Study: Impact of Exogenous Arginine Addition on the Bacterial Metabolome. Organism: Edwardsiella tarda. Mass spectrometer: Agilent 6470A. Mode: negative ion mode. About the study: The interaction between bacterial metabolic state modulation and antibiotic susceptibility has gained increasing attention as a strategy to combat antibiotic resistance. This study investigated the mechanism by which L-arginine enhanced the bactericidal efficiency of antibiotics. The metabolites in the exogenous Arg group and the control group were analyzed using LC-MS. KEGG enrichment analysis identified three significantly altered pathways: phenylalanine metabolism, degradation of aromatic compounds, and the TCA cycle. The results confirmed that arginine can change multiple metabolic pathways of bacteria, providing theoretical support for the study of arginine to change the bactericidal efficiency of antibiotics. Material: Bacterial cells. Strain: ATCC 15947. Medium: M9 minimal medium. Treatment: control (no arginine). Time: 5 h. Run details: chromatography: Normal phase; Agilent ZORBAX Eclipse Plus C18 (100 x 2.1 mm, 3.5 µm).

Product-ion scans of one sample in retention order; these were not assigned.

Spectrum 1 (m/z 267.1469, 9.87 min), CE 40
[(66.807,100.00)]

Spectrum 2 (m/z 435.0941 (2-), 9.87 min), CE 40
[(267.233,100.00)]

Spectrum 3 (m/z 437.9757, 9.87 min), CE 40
[(78.958,4.53); (110.984,3.66); (267.233,51.66); (268.236,54.44); (269.239,100.00); (270.241,8.36)]

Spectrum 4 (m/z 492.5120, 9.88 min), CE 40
[(78.958,4.21); (295.264,100.00); (296.267,6.97)]

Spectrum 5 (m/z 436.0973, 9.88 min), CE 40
[(185.021,3.14); (267.233,100.00); (268.236,31.18)]

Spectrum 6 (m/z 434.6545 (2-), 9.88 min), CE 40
[(267.233,100.00)]

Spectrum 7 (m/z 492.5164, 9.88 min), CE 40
[(78.958,3.94); (295.264,100.00); (296.267,5.57)]

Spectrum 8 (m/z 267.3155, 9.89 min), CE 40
[(66.807,100.00)]

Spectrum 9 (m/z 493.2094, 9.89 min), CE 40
[(78.958,4.82); (295.264,33.35); (296.267,100.00)]

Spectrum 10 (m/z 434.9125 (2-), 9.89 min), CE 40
[(267.233,100.00)]

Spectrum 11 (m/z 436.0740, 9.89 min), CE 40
[(185.021,3.59); (267.233,100.00); (268.236,32.62)]

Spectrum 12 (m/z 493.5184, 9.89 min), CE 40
[(78.958,3.75); (295.264,29.76); (296.268,100.00); (297.270,3.12)]

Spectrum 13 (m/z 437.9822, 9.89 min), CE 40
[(78.958,4.94); (110.984,3.76); (218.977,3.73); (267.233,53.76); (268.236,54.79); (269.239,100.00); (270.242,10.46)]

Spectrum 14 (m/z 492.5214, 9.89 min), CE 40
[(78.958,3.71); (295.264,100.00); (296.267,4.87)]

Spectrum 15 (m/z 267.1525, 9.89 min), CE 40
[(220.922,100.00)]

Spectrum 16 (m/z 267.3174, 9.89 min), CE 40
[(66.807,100.00)]

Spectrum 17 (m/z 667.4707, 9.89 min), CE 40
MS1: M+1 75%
[(100.932,28.39); (115.919,100.00); (130.943,44.24); (135.958,3.76); (331.790,4.15); (422.829,3.77)]

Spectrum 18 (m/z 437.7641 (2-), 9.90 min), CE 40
[(78.958,3.44); (110.984,3.16); (267.233,54.30); (268.236,47.56); (269.239,100.00); (270.242,4.53)]

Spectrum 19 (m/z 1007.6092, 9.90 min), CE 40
[(78.958,8.06); (152.994,3.07); (295.264,100.00); (296.268,6.32); (492.309,48.10); (493.314,3.09); (1007.610,8.52)]

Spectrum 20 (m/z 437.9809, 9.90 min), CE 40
[(78.958,5.03); (110.984,4.03); (267.233,50.98); (268.236,53.42); (269.239,100.00); (270.242,9.03)]

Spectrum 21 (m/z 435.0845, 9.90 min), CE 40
[(185.021,3.48); (267.233,100.00); (268.236,4.20)]

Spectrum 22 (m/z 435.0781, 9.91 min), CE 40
[(185.021,3.69); (267.233,100.00); (268.236,39.31)]

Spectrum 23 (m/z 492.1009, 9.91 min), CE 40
[(78.958,3.58); (295.264,100.00)]

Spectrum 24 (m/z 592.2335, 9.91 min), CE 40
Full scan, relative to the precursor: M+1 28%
[(78.958,100.00); (99.924,14.39); (100.932,5.85); (114.948,6.73); (115.919,12.38); (116.927,6.20); (141.959,17.08); (152.995,66.02); (178.883,12.88); (179.891,24.05); (196.894,29.10); (205.930,6.15); (217.766,6.34); (217.798,29.76); (217.833,8.40); (220.930,7.75); (220.951,5.99); (267.232,8.03); (279.231,7.45); (295.264,38.06); (556.215,7.98); (592.235,86.52)]

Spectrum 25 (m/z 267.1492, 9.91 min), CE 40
[(267.165,1.04); (267.181,0.55); (267.233,100.00); (267.304,0.51); (267.320,0.88)]

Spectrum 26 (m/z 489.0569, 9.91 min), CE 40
[(78.958,15.19); (110.983,6.88); (152.995,16.94); (153.950,4.47); (167.011,5.73); (208.050,4.81); (218.212,28.88); (218.239,17.46); (253.217,100.00); (299.869,4.22); (421.235,63.04); (421.293,6.44)]

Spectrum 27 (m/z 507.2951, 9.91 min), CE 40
[(78.958,15.84); (152.995,9.23); (218.191,4.33); (218.229,5.29); (267.233,20.14); (268.236,41.50); (295.264,32.76); (296.267,100.00)]

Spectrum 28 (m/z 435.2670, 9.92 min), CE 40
[(267.233,100.00); (268.236,3.74)]

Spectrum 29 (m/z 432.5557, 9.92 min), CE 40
[(53.029,23.34); (55.928,24.11); (145.999,24.45); (218.766,100.00); (218.796,26.98); (265.217,28.78)]

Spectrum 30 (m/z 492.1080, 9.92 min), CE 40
[(78.958,3.14); (295.264,100.00)]

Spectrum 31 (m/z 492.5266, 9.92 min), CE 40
[(78.958,3.96); (295.264,100.00); (296.268,3.90)]

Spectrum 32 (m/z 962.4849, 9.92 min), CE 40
[(78.958,9.69); (110.984,3.93); (185.021,4.83); (218.991,3.85); (219.902,4.06); (267.233,100.00); (268.236,73.97); (280.851,3.27); (298.941,3.56); (428.279,3.81); (435.252,36.11); (436.254,30.49); (503.242,9.42); (504.246,11.04); (694.166,4.74); (894.496,17.43)]

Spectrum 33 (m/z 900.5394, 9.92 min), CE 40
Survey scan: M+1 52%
[(78.958,8.94); (112.984,6.50); (196.038,3.15); (220.894,6.70); (220.918,6.75); (267.233,100.00); (267.265,4.35); (268.236,4.49); (295.265,5.91); (435.252,19.18); (464.277,52.00); (560.301,4.10)]

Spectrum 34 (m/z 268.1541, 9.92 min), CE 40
[(67.058,100.00)]

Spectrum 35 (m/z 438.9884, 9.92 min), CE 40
[(78.958,6.51); (110.984,3.99); (187.026,3.45); (267.233,24.89); (268.236,100.00); (269.239,57.57); (270.242,83.94); (271.244,4.85)]

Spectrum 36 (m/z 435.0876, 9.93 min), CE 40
[(78.958,3.24); (267.233,100.00)]

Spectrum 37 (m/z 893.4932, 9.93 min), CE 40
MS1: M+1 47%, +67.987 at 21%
[(78.958,4.47); (110.984,3.23); (267.233,100.00); (268.236,3.42); (435.251,39.48); (893.495,7.49)]

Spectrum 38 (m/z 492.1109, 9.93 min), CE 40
[(295.264,100.00)]

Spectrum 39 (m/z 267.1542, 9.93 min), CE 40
[(267.165,1.05); (267.233,100.00); (267.305,0.56); (267.319,0.89)]

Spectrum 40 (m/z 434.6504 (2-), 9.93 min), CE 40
[(217.811,4.57); (267.233,100.00)]

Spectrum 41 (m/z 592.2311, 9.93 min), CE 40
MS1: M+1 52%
[(59.976,6.71); (78.958,100.00); (96.968,9.80); (99.925,10.32); (114.948,7.20); (115.919,15.47); (116.097,7.59); (141.959,15.11); (152.995,87.45); (178.883,16.98); (179.891,25.29); (180.899,9.23); (196.895,30.30); (235.919,9.47); (267.233,23.93); (279.234,17.42); (295.264,30.81); (308.952,7.18); (333.308,7.30); (574.224,9.22); (592.235,87.21)]

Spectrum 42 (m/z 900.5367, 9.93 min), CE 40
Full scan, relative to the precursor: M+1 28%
[(78.958,11.57); (112.985,6.41); (196.038,3.96); (267.233,100.00); (268.239,3.36); (295.263,5.85); (435.250,18.15); (464.278,45.14); (465.286,3.55)]

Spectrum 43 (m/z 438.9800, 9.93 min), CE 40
[(78.958,6.74); (110.984,3.94); (187.026,3.35); (267.233,25.32); (268.236,100.00); (269.239,59.42); (270.242,87.11); (271.244,5.94)]

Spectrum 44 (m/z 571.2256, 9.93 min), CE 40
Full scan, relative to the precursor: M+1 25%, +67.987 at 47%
[(78.958,3.98); (110.984,3.58); (112.984,3.66); (167.011,3.17); (267.233,100.00); (268.236,3.99); (435.251,41.65); (503.238,20.03)]

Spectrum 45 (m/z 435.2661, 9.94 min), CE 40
[(78.958,3.19); (267.233,100.00); (268.236,6.57)]

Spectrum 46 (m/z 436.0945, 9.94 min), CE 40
[(78.958,13.50); (110.984,7.92); (167.010,3.45); (185.021,3.61); (267.233,100.00); (268.236,77.49)]

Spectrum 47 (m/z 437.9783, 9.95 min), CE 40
[(78.958,5.37); (110.984,3.94); (218.223,3.22); (267.233,51.07); (268.236,50.98); (269.239,100.00); (270.242,9.43)]

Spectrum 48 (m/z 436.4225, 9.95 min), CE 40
[(78.958,4.61); (110.984,4.10); (267.233,26.15); (268.237,100.00)]

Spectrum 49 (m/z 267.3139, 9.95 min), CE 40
[(267.148,0.87); (267.162,0.55); (267.234,100.00); (267.287,0.67); (267.302,1.00)]

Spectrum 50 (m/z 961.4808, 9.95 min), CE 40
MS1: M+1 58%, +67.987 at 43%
[(78.958,5.35); (110.984,3.65); (167.011,3.35); (185.021,3.03); (267.233,100.00); (268.236,3.35); (435.251,40.06); (503.240,10.18); (893.494,9.17)]

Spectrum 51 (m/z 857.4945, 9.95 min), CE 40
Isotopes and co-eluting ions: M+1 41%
[(78.958,53.17); (152.995,91.31); (167.010,6.51); (174.865,4.87); (253.217,62.11); (267.233,100.00); (421.236,89.75); (435.250,54.64)]

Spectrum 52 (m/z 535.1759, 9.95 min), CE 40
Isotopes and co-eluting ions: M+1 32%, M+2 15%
[(78.958,47.00); (99.924,11.48); (110.984,11.70); (115.919,10.42); (116.927,9.47); (152.994,5.61); (164.995,4.70); (167.009,4.63); (178.883,19.89); (179.891,19.89); (180.900,9.12); (193.907,25.29); (194.914,10.22); (196.894,43.38); (210.909,6.34); (218.060,12.32); (218.745,5.40); (266.936,4.45); (267.233,14.14); (268.237,9.17); (297.291,11.91); (535.177,100.00)]

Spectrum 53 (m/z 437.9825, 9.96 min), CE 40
[(78.958,7.38); (110.984,5.26); (267.233,54.69); (268.236,51.86); (269.239,100.00); (270.242,9.19)]

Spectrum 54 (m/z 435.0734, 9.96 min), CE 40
[(78.958,4.55); (110.984,3.69); (267.233,100.00); (268.236,4.87)]

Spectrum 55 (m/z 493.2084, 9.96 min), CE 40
[(78.958,8.33); (267.233,12.25); (295.264,50.93); (296.267,100.00); (493.212,3.13)]

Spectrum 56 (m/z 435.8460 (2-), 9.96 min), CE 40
[(78.958,3.42); (110.984,3.16); (167.010,3.27); (267.233,100.00); (268.236,15.30)]

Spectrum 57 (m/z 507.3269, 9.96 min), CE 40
[(61.987,5.19); (78.958,36.04); (152.995,31.67); (203.871,4.93); (218.185,9.96); (218.216,31.40); (218.249,6.77); (218.755,11.88); (218.775,5.73); (255.234,14.26); (267.233,55.32); (268.236,100.00); (270.800,4.10); (295.263,30.62); (296.267,92.33); (342.833,5.01); (439.259,5.62)]

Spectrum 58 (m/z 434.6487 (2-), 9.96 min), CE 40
[(167.010,3.25); (267.233,100.00)]

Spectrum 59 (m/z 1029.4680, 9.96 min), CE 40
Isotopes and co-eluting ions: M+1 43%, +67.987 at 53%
[(78.958,8.29); (110.984,3.43); (167.011,5.08); (267.233,100.00); (268.236,5.12); (435.251,33.35); (503.239,20.61); (893.496,5.96)]

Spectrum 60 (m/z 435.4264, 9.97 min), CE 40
[(78.958,5.58); (110.984,4.44); (167.011,4.13); (267.233,100.00); (268.236,4.64)]

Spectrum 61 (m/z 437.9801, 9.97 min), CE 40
[(78.958,8.70); (110.984,6.54); (167.011,4.42); (267.233,51.81); (268.236,54.54); (269.239,100.00); (270.242,10.53)]

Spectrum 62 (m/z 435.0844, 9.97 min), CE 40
[(78.958,5.35); (110.984,4.23); (167.010,3.73); (267.233,100.00)]

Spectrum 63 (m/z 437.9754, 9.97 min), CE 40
[(78.958,8.67); (110.984,5.69); (167.011,4.32); (267.233,51.32); (268.237,51.03); (269.240,100.00); (270.242,9.13)]
